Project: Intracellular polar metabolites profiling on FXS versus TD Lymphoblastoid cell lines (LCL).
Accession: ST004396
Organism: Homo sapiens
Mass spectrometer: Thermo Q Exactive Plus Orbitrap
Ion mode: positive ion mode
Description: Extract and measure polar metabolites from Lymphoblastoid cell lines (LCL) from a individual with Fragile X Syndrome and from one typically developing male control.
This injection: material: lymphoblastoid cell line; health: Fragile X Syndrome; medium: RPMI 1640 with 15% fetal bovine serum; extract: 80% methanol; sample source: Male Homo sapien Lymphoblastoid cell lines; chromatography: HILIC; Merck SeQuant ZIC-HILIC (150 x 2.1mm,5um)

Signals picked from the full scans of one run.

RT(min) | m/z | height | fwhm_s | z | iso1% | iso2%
14.07 | 83.061 | 6.3e5 | 15 | - | - | -
14.19 | 74.097 | 5.8e6 | 13 | - | - | -
14.19 | 83.061 | 5.8e5 | 9 | - | - | -
14.21 | 131.118 | 6.0e5 | 23 | - | - | -
14.29 | 72.081 | 5.2e5 | 76 | - | - | -
14.31 | 83.061 | 6.2e5 | 6 | - | - | -
14.46 | 131.118 | 6.1e5 | 9 | - | - | -
14.50 | 88.076 | 3.5e6 | 10 | - | - | -
14.53 | 86.097 | 7.4e5 | 16 | - | - | -
14.55 | 74.097 | 5.9e6 | 15 | - | - | -
14.58 | 131.118 | 6.3e5 | 13 | - | - | -
14.72 | 124.039 | 2.1e6 | 92 | - | - | -
14.87 | 88.076 | 3.4e6 | 26 | - | - | -
14.87 | 131.118 | 6.1e5 | 12 | - | - | -
14.92 | 86.097 | 7.5e5 | 26 | - | - | -
14.94 | 83.061 | 6.4e5 | 44 | - | - | -
14.99 | 88.076 | 3.4e6 | 20 | - | - | -
14.99 | 131.118 | 6.0e5 | 16 | - | - | -
15.09 | 72.081 | 5.7e5 | 28 | - | - | -
15.21 | 74.097 | 6.2e6 | 7 | - | - | -
15.45 | 74.097 | 6.3e6 | 15 | - | - | -
15.50 | 86.097 | 6.2e5 | 32 | - | - | -
15.53 | 90.092 | 1.9e6 | 83 | - | - | -
15.53 | 83.061 | 6.6e5 | 39 | - | - | -
15.55 | 88.076 | 3.5e6 | 6 | - | - | -
15.55 | 131.118 | 6.3e5 | 77 | - | - | -
15.55 | 72.081 | 5.4e5 | 18 | - | - | -
15.87 | 83.061 | 6.5e5 | 10 | - | - | -
16.11 | 74.097 | 6.3e6 | 7 | - | - | -
16.16 | 88.076 | 3.4e6 | 6 | - | - | -
16.21 | 88.076 | 3.7e6 | 10 | - | - | -
16.21 | 83.061 | 6.5e5 | 25 | - | - | -
